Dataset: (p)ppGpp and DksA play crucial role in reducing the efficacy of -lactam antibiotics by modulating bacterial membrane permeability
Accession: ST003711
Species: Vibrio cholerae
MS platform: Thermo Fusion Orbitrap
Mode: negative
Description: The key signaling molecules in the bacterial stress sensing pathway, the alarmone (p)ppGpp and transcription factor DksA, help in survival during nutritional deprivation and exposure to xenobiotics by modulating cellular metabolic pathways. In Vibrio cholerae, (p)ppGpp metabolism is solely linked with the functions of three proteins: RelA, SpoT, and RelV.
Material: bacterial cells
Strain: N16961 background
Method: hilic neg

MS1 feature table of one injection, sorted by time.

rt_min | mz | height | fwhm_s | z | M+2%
6.11 | 330.0611 | 9.7e3 | 16 | - | -
6.11 | 196.9762 | 9.7e3 | 21 | - | -
6.11 | 334.1258 | 9.3e3 | 11 | - | -
6.11 | 406.5428 | 8.5e3 | 9 | - | -
6.11 | 203.0674 | 8.5e3 | 14 | - | -
6.11 | 284.0542 | 8.2e3 | 12 | - | -
6.11 | 144.0665 | 7.7e3 | 55 | - | -
6.11 | 149.0534 | 7.7e3 | 12 | - | -
6.11 | 215.1038 | 6.5e3 | 7 | - | -
6.11 | 186.0407 | 6.0e3 | 12 | - | -
6.11 | 434.0708 | 4.8e3 | 11 | - | -
6.14 | 403.0761 | 4.5e4 | 11 | - | -
6.14 | 243.0988 | 3.8e4 | 14 | - | -
6.14 | 444.0321 | 2.9e4 | 9 | - | -
6.14 | 513.1227 | 2.5e4 | 9 | - | -
6.14 | 475.1306 | 2.0e4 | 16 | - | -
6.14 | 110.9851 | 1.8e4 | 12 | - | -
6.14 | 406.0759 | 1.4e4 | 7 | - | -
6.14 | 493.1081 | 9.8e3 | 11 | - | -
6.14 | 765.1010 | 9.8e3 | 9 | - | -
6.14 | 396.9943 | 9.7e3 | 11 | - | -
6.14 | 459.6839 | 9.2e3 | 7 | - | -
6.14 | 256.0230 | 8.3e3 | 9 | - | -
6.14 | 385.0307 | 6.5e3 | 9 | - | -
6.14 | 98.9557 | 5.7e3 | 12 | - | -
6.17 | 614.6417 | 4.8e4 | 9 | 2 | -
6.17 | 387.1146 | 2.7e4 | 11 | - | -
6.17 | 289.1044 | 2.1e4 | 9 | - | -
6.17 | 348.6053 | 2.0e4 | 7 | - | -
6.17 | 287.0175 | 2.0e4 | 9 | - | -
6.17 | 728.2295 | 1.9e4 | 7 | - | -
6.17 | 618.0856 | 1.9e4 | 12 | - | -
6.17 | 166.9751 | 1.8e4 | 18 | - | -
6.17 | 266.9584 | 1.8e4 | 7 | - | -
6.17 | 405.0916 | 1.8e4 | 12 | - | -
6.17 | 326.9798 | 1.8e4 | 11 | - | -
6.17 | 367.1492 | 1.7e4 | 9 | - | -
6.17 | 271.0340 | 1.7e4 | 12 | - | -
6.17 | 160.0614 | 1.5e4 | 14 | - | -
6.17 | 356.9916 | 1.4e4 | 28 | - | -
6.17 | 735.3059 | 1.2e4 | 7 | - | -
6.17 | 242.9913 | 9.3e3 | 20 | - | -
6.17 | 171.0774 | 8.2e3 | 18 | - | -
6.17 | 241.0121 | 7.8e3 | 25 | - | -
6.17 | 427.0051 | 7.6e3 | 16 | - | -
6.17 | 588.0751 | 7.5e3 | 11 | - | -
6.17 | 328.0555 | 7.3e3 | 9 | - | -
6.17 | 402.9005 | 6.9e3 | 11 | - | -
6.20 | 483.0425 | 5.3e4 | 9 | - | -
6.20 | 363.0336 | 5.2e4 | 12 | - | -
6.20 | 268.9835 | 5.1e4 | 18 | - | -
6.20 | 470.0472 | 4.8e4 | 12 | 1 | -
6.20 | 588.6561 | 4.3e4 | 9 | 2 | -
6.20 | 343.0202 | 4.2e4 | 9 | - | -
6.20 | 268.9162 | 4.1e4 | 12 | - | -
6.20 | 291.0836 | 3.8e4 | 23 | 1 | -
6.20 | 442.0526 | 3.6e4 | 11 | - | -
6.20 | 603.6611 | 3.2e4 | 7 | - | -
6.20 | 482.1023 | 3.2e4 | 11 | - | -
6.20 | 543.0635 | 2.3e4 | 14 | - | -
6.20 | 493.0268 | 2.0e4 | 12 | - | -
6.20 | 372.6160 | 1.9e4 | 7 | - | -
6.20 | 638.0309 | 1.8e4 | 9 | - | -
6.20 | 304.9237 | 1.8e4 | 14 | - | -
6.20 | 258.9864 | 1.5e4 | 9 | - | -
6.20 | 329.0306 | 1.4e4 | 9 | - | -
6.20 | 306.9393 | 1.3e4 | 14 | - | -
6.20 | 461.0818 | 1.3e4 | 7 | - | -
6.20 | 351.0003 | 1.3e4 | 16 | - | -
6.20 | 169.8771 | 1.0e4 | 34 | - | -
6.20 | 153.9910 | 1.0e4 | 11 | - | -
6.20 | 421.0057 | 9.3e3 | 19 | - | -
6.20 | 436.9660 | 9.3e3 | 21 | - | -
6.20 | 442.5543 | 8.9e3 | 11 | - | -
6.20 | 243.0277 | 8.1e3 | 12 | - | -
6.20 | 516.0545 | 7.6e3 | 21 | - | -
6.20 | 499.1073 | 7.3e3 | 18 | - | -
6.20 | 448.9772 | 6.7e3 | 11 | - | -
6.23 | 308.9784 | 5.4e4 | 11 | - | -
6.23 | 368.9996 | 4.3e4 | 11 | - | -
6.23 | 573.0743 | 2.9e4 | 9 | - | -
6.23 | 530.0685 | 2.6e4 | 14 | - | -
6.23 | 201.0881 | 2.6e4 | 11 | - | -
6.23 | 310.9941 | 2.4e4 | 12 | - | -
6.23 | 472.0628 | 2.2e4 | 11 | - | -
6.23 | 288.9969 | 2.0e4 | 12 | - | -
6.23 | 466.9769 | 1.9e4 | 11 | - | -
6.23 | 270.9319 | 1.8e4 | 12 | - | -
6.23 | 456.0316 | 1.8e4 | 11 | - | -
6.23 | 543.6047 | 1.3e4 | 7 | - | -
6.23 | 330.6047 | 1.3e4 | 7 | - | -
6.23 | 469.0266 | 1.2e4 | 9 | - | -
6.23 | 273.0020 | 1.2e4 | 7 | - | -
6.23 | 302.9447 | 1.1e4 | 16 | - | -
6.23 | 468.9920 | 1.1e4 | 7 | - | -
6.23 | 426.0223 | 1.0e4 | 21 | - | -
6.23 | 417.0208 | 1.0e4 | 9 | - | -
6.23 | 254.9680 | 8.1e3 | 7 | - | -
6.23 | 261.0018 | 7.1e3 | 7 | - | -
6.23 | 320.1101 | 6.8e3 | 12 | - | -
